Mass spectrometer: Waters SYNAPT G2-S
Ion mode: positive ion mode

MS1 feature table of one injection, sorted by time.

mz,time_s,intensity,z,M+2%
245.063,66,2.2e3,-,-
197.006,66,2.1e3,-,-
256.025,66,1.8e3,-,-
222.074,66,1.6e3,-,-
218.048,66,1.5e3,-,-
172.061,66,1.5e3,-,-
383.094,66,1.4e3,-,-
172.097,66,1.3e3,-,-
241.104,66,1.3e3,-,-
258.060,66,1.0e3,-,-
179.080,66,6.8e2,-,-
199.961,66,6.2e2,-,-
274.103,71,2.4e3,-,-
410.050,71,2.0e3,-,-
293.055,71,1.9e3,-,-
195.111,71,1.8e3,-,-
194.080,71,1.8e3,-,-
212.090,71,1.6e3,-,-
185.103,71,1.5e3,-,-
366.176,71,1.0e3,-,-
311.036,71,9.1e2,-,-
288.121,71,7.7e2,-,-
142.098,74,2.5e3,-,-
213.124,74,2.1e3,-,-
341.048,74,2.1e3,-,-
270.095,74,1.8e3,-,-
281.074,74,1.3e3,-,-
308.086,74,1.2e3,-,-
339.093,74,9.5e2,-,-
152.987,74,7.7e2,-,-
326.060,74,5.9e2,-,-
211.108,79,2.7e3,-,-
311.124,79,1.5e3,-,-
272.111,79,1.2e3,-,-
263.075,79,1.1e3,-,-
276.181,79,4.0e2,-,-
231.134,83,2.2e3,-,-
136.932,83,2.1e3,-,-
176.069,83,1.7e3,-,-
104.071,83,1.6e3,-,-
108.045,83,1.2e3,-,-
256.080,83,1.1e3,-,-
237.087,83,1.1e3,-,-
234.965,83,8.6e2,-,-
164.930,83,8.1e2,-,-
215.972,83,4.0e2,-,-
267.077,87,1.9e3,-,-
136.050,87,1.7e3,-,-
283.080,87,1.5e3,-,-
140.082,87,1.4e3,-,-
170.022,87,1.2e3,-,-
395.080,87,8.5e2,-,-
218.929,87,4.4e2,-,-
244.061,91,2.2e3,-,-
258.041,91,2.1e3,-,-
429.097,91,2.0e3,-,-
159.065,91,1.6e3,-,-
195.913,91,1.3e3,-,-
190.934,91,1.2e3,-,-
294.106,91,8.7e2,-,-
230.115,91,7.7e2,-,-
268.911,91,7.3e2,-,-
126.972,91,6.4e2,-,-
162.055,91,5.8e2,-,-
193.931,91,4.6e2,-,-
155.082,94,1.5e3,-,-
413.266,94,1.2e3,-,-
151.923,94,6.7e2,-,-
208.944,94,4.5e2,-,-
100.957,94,4.0e2,-,-
122.026,99,1.6e3,-,-
145.050,99,1.6e3,-,-
317.085,99,1.4e3,-,-
406.096,99,1.2e3,-,-
112.957,99,8.9e2,-,-
115.966,99,6.2e2,-,-
139.989,99,5.8e2,-,-
245.063,102,1.1e3,-,-
202.050,102,1.1e3,-,-
129.103,102,9.9e2,-,-
224.091,107,2.3e3,-,-
124.076,107,2.3e3,-,-
241.068,107,2.2e3,-,-
230.080,107,1.6e3,-,-
253.068,107,1.3e3,-,-
375.187,111,2.3e3,-,-
222.075,111,2.2e3,-,-
155.119,111,2.1e3,-,-
307.166,111,2.0e3,-,-
209.092,111,1.9e3,-,-
402.144,111,1.7e3,-,-
140.070,111,1.4e3,-,-
230.047,111,1.4e3,-,-
303.073,111,1.1e3,-,-
299.108,116,2.5e3,-,-
156.078,116,2.4e3,-,-
269.150,116,2.2e3,-,-
191.070,116,2.0e3,-,-
178.087,116,1.9e3,-,-
274.093,116,1.8e3,-,-
145.064,119,2.5e3,-,-
127.052,119,2.3e3,-,-
267.083,119,2.0e3,-,-
289.125,119,1.8e3,-,-
199.095,119,1.6e3,-,-
297.095,119,1.6e3,-,-
163.040,123,2.6e3,-,-
164.071,123,2.5e3,-,-
238.107,123,2.4e3,-,-
227.090,123,2.0e3,-,-
355.100,123,2.0e3,-,-
218.081,123,1.9e3,-,-
441.137,123,1.9e3,-,-
209.081,123,1.8e3,-,-
186.090,123,1.7e3,-,-
316.083,123,1.7e3,-,-
133.065,123,1.4e3,-,-
234.077,123,1.3e3,-,-
222.112,123,1.3e3,-,-
240.086,128,2.6e3,-,-
147.080,128,2.6e3,-,-
429.171,128,2.6e3,-,-
150.091,128,2.4e3,-,-
197.079,128,2.4e3,-,-
357.116,128,2.2e3,-,-
163.076,128,2.2e3,-,-
215.090,128,2.0e3,-,-
165.091,128,1.9e3,-,-
276.084,128,1.7e3,-,-
225.124,131,2.6e3,-,-
343.136,131,2.5e3,-,-
286.072,131,2.4e3,-,-
341.123,131,2.0e3,-,-
211.095,131,1.9e3,-,-
249.074,131,1.8e3,-,-
255.120,131,1.7e3,-,-
207.065,136,2.7e3,-,-
415.157,136,1.2e3,-,-
117.034,140,2.3e3,-,-
174.023,140,1.5e3,-,-
385.111,145,2.2e3,-,-
353.157,145,2.1e3,-,-
453.173,145,1.9e3,-,-
253.106,145,1.7e3,-,-
173.133,145,1.5e3,-,-
325.162,145,1.2e3,-,-
283.151,148,2.3e3,-,-
371.131,148,2.0e3,-,-
443.153,148,2.0e3,-,-
311.182,148,1.8e3,-,-
351.142,148,1.3e3,-,-
249.147,148,1.1e3,-,-
161.133,148,9.4e2,-,-
433.149,152,2.1e3,-,-
263.089,152,2.0e3,-,-
121.102,152,1.9e3,-,-
203.070,152,1.6e3,-,-
151.112,152,1.3e3,-,-
379.173,152,1.0e3,-,-
235.095,152,9.5e2,-,-
245.117,152,7.4e2,-,-
175.075,152,6.0e2,-,-
105.070,157,2.4e3,-,-
290.140,157,2.4e3,-,-
131.086,157,2.3e3,-,-
153.055,157,2.3e3,-,-
277.107,157,2.3e3,-,-
172.977,157,1.8e3,-,-
291.120,157,1.2e3,-,-
445.168,160,2.5e3,-,-
148.040,160,2.0e3,-,-
303.087,160,1.7e3,-,-
263.127,160,9.6e2,-,-
217.122,160,8.1e2,-,-
229.156,160,7.1e2,-,-
419.094,165,2.5e3,-,-
201.956,165,2.1e3,-,-
159.117,165,1.8e3,-,-
207.138,165,1.7e3,-,-
237.110,165,1.5e3,-,-
323.147,165,8.3e2,-,-
295.116,165,7.5e2,-,-
109.066,169,2.4e3,-,-
193.086,169,1.8e3,-,-
163.112,169,1.4e3,-,-
274.105,173,1.4e3,-,-
335.146,173,7.5e2,-,-
280.116,173,5.4e2,-,-
119.086,177,2.6e3,-,-
111.081,177,2.5e3,-,-
233.116,177,2.4e3,-,-
251.163,177,1.8e3,-,-
307.151,177,1.2e3,-,-
419.128,177,8.8e2,-,-
207.066,180,2.1e3,-,-
123.081,180,1.9e3,-,-
103.055,180,9.9e2,-,-
169.123,180,7.8e2,-,-
289.106,180,5.9e2,-,-
399.164,185,2.6e3,-,-
201.125,185,1.7e3,-,-
469.167,185,1.4e3,-,-
358.129,185,1.1e3,-,-
171.080,185,7.9e2,-,-
265.143,189,2.1e3,-,-
465.171,189,1.8e3,-,-
295.188,189,1.7e3,-,-
244.095,189,1.7e3,-,-
243.121,189,1.7e3,-,-
319.132,189,9.8e2,-,-
177.092,189,7.3e2,-,-
219.174,189,6.9e2,-,-
300.088,194,2.6e3,-,-
337.163,194,2.4e3,-,-
187.112,194,1.8e3,-,-
219.138,194,1.6e3,-,-
313.116,194,9.7e2,-,-
205.122,194,8.7e2,-,-
389.122,194,5.6e2,-,-
159.081,194,5.1e2,-,-
467.160,194,4.7e2,-,-
307.116,197,2.6e3,-,-
231.101,197,8.7e2,-,-
408.044,202,2.3e3,-,-
273.167,202,1.8e3,-,-
297.167,202,1.6e3,-,-
437.105,202,1.2e3,-,-
489.166,202,1.2e3,-,-
429.114,202,7.9e2,-,-
413.180,202,3.6e2,-,-
135.081,205,2.6e3,-,-
237.044,205,2.5e3,-,-
349.089,205,1.9e3,-,-
445.168,205,1.7e3,-,-
259.097,205,1.5e3,-,-
233.154,205,1.3e3,-,-
229.142,205,1.2e3,-,-
136.932,205,1.1e3,-,-
401.140,205,1.1e3,-,-
469.177,205,1.1e3,-,-
193.053,205,1.0e3,-,-
217.033,205,6.1e2,-,-
456.229,205,5.7e2,-,-
215.143,205,5.2e2,-,-
239.126,209,2.5e3,-,-
316.212,209,2.1e3,-,-
325.128,209,1.1e3,-,-
125.097,209,6.5e2,-,-
439.155,209,5.2e2,-,-
363.176,209,3.2e2,-,-
365.120,214,2.5e3,1,-
147.078,214,2.5e3,-,-
379.101,214,2.3e3,-,-
149.060,214,2.2e3,-,-
283.153,214,6.5e2,-,-
214.986,214,3.1e2,-,-
231.137,217,2.6e3,-,-
394.196,217,2.1e3,-,-
233.075,217,1.6e3,-,-
195.101,217,7.2e2,-,-
215.017,217,4.5e2,-,-
267.157,222,2.1e3,-,-
173.079,222,1.1e3,-,-
323.079,222,5.0e2,-,-
236.169,222,4.2e2,-,-
422.149,222,4.1e2,-,-
455.223,225,2.7e3,-,-
144.993,225,9.0e2,-,-
276.159,225,8.6e2,-,-
245.084,225,6.4e2,-,-
239.092,225,4.7e2,-,-
313.162,230,2.5e3,-,-
497.125,230,2.5e3,1,-
199.181,230,2.4e3,-,-
413.214,230,2.0e3,-,-
405.115,230,1.5e3,-,-
167.107,230,1.5e3,-,-
165.055,230,1.2e3,-,-
223.096,230,8.1e2,-,-
237.934,230,4.6e2,-,-
332.095,230,4.1e2,-,-
423.127,234,1.9e3,-,-
217.032,234,1.9e3,-,-
173.133,234,1.9e3,-,-
335.146,234,6.0e2,-,-
223.133,234,3.3e2,-,-
326.196,237,2.0e3,-,-
205.085,237,1.9e3,-,-
240.121,237,1.0e3,-,-
187.127,237,4.3e2,-,-
277.105,237,4.2e2,-,-
271.094,237,4.0e2,-,-
180.103,242,2.7e3,-,-
435.197,242,1.9e3,-,-
147.044,242,7.1e2,-,-
101.940,242,4.2e2,-,-
217.159,245,1.4e3,-,-
548.270,245,1.1e3,-,-
179.065,245,5.6e2,-,-
477.139,245,4.5e2,-,-
184.886,245,4.4e2,-,-
457.203,250,2.3e3,-,-
397.146,250,2.2e3,-,-
409.147,250,2.2e3,-,-
161.060,250,1.9e3,-,-
431.132,250,1.5e3,-,-
455.189,250,1.3e3,-,-
309.178,250,1.0e3,-,-
495.182,250,7.9e2,-,-
281.100,250,7.9e2,-,-
373.147,250,4.1e2,-,-
207.112,250,3.8e2,-,-
413.141,254,1.6e3,-,-
187.112,258,2.6e3,-,-
209.115,258,2.6e3,-,-
326.081,258,2.5e3,-,-
157.102,258,2.4e3,-,-
189.127,258,2.2e3,-,-
382.070,258,2.2e3,-,-
141.071,258,1.9e3,-,-
171.117,258,1.8e3,-,-
175.112,258,1.7e3,-,-
173.096,258,1.7e3,-,-
109.102,258,1.5e3,-,-
237.147,258,1.5e3,-,-
115.055,258,1.5e3,-,-
151.112,258,1.3e3,-,-
207.138,258,1.3e3,-,-
167.975,258,1.1e3,-,-
217.123,258,9.9e2,-,-
203.143,258,9.8e2,-,-
321.168,258,5.9e2,-,-
149.060,258,4.3e2,-,-
370.107,262,2.4e3,-,-
354.227,262,1.7e3,-,-
318.170,262,8.8e2,-,-
301.162,270,2.1e3,-,-
274.144,270,9.8e2,-,-
233.154,270,9.4e2,-,-
232.996,270,7.9e2,-,-
303.074,270,6.4e2,-,-
308.070,270,5.4e2,-,-
387.161,274,2.6e3,-,-
266.060,274,1.4e3,-,-
191.143,274,1.4e3,-,-
163.112,274,1.4e3,-,-
415.143,274,1.3e3,-,-
211.132,274,1.2e3,-,-
113.941,274,8.0e2,-,-
284.127,274,6.4e2,-,-
110.976,274,5.7e2,-,-
268.095,274,3.1e2,-,-
414.268,279,6.2e2,-,-
205.084,279,4.0e2,-,-
341.120,282,1.6e3,-,-
192.949,282,1.1e3,-,-
141.959,282,1.0e3,-,-
159.957,282,9.9e2,-,-
142.967,282,8.9e2,-,-
150.915,282,7.1e2,-,-
307.151,282,6.0e2,-,-
220.111,282,3.6e2,-,-
165.091,287,2.4e3,-,-
207.103,287,1.2e3,-,-
117.960,287,5.5e2,-,-
193.917,287,4.8e2,-,-
270.906,287,3.5e2,-,-
210.939,287,3.1e2,-,-
379.099,290,2.6e3,-,-
121.065,290,1.7e3,-,-
237.109,290,1.6e3,-,-
167.071,290,1.6e3,-,-
315.121,290,1.1e3,-,-
131.951,290,8.2e2,-,-
349.090,290,6.4e2,-,-
184.886,290,4.3e2,-,-
140.996,290,2.7e2,-,-
112.956,294,1.5e3,-,-
465.174,294,1.4e3,-,-
181.933,294,8.3e2,-,-
179.918,294,4.9e2,-,-
227.884,294,4.6e2,-,-
341.033,294,4.6e2,-,-
269.917,294,3.8e2,-,-
193.131,294,3.2e2,-,-
209.117,298,2.2e3,-,-
209.940,298,1.2e3,-,-
289.103,298,1.0e3,-,-
153.019,298,7.6e2,-,-
309.937,298,7.3e2,-,-
209.928,298,7.2e2,-,-
451.199,298,4.6e2,-,-
279.865,298,4.3e2,-,-
201.888,298,3.4e2,-,-
111.969,298,3.3e2,-,-
232.986,298,3.2e2,-,-
203.181,298,2.9e2,-,-
179.991,298,2.9e2,-,-
435.198,302,2.5e3,-,-
461.105,302,2.2e3,-,-
